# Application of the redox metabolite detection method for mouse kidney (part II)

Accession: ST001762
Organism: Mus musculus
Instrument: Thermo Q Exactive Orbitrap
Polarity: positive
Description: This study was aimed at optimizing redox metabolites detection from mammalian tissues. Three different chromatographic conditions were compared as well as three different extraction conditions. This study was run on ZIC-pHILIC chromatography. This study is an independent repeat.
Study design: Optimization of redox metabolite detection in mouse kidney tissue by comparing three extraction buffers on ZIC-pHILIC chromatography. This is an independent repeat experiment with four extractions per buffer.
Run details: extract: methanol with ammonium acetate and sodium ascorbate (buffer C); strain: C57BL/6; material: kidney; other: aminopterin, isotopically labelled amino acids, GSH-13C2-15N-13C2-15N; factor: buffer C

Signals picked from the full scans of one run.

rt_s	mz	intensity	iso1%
1231	176.867	1.4e5	-
1231	652.612	1.0e5	-
1231	176.883	9.4e4	-
1231	654.610	9.3e4	-
1231	140.917	8.6e4	-
1231	645.656	8.3e4	-
1232	177.879	2.1e5	-
1232	677.656	9.3e4	-
1232	615.655	8.8e4	-
1232	876.571	7.9e4	-
1234	592.609	8.1e4	-
1235	438.788	3.0e5	-
1235	318.783	1.1e5	-
1235	596.677	8.7e4	-
1237	232.841	1.3e6	-
1237	276.831	1.3e6	-
1237	476.744	5.4e5	-
1237	538.745	1.7e5	-
1237	738.656	1.2e5	-
1237	595.678	8.7e4	-
1237	238.875	8.0e4	-
1237	540.743	7.9e4	-
1238	376.788	1.0e6	5
1238	96.928	7.4e5	-
1238	316.785	6.7e5	-
1238	414.744	6.1e5	-
1238	638.701	4.7e5	9
1238	676.656	4.0e5	-
1238	278.829	3.5e5	-
1238	416.742	2.6e5	-
1238	678.655	2.6e5	-
1238	372.752	2.4e5	-
1238	776.613	2.4e5	28
1238	614.656	2.2e5	-
1238	516.698	1.8e5	-
1238	714.612	1.6e5	50
1238	616.654	1.5e5	-
1238	454.697	1.2e5	-
1238	440.786	1.1e5	-
1238	878.569	8.7e4	-
1238	696.633	8.6e4	-
1238	739.625	7.9e4	-
1240	370.754	5.4e5	-
1240	234.840	3.9e5	-
1240	576.700	3.5e5	21
1240	452.699	2.2e5	-
1240	814.569	1.4e5	47
1240	590.611	1.3e5	-
1240	554.654	1.2e5	-
1240	752.568	1.1e5	-
1240	754.567	9.6e4	-
1240	646.655	9.4e4	63
1240	637.669	9.0e4	-
1241	695.634	8.4e4	-
1244	688.646	9.1e4	-
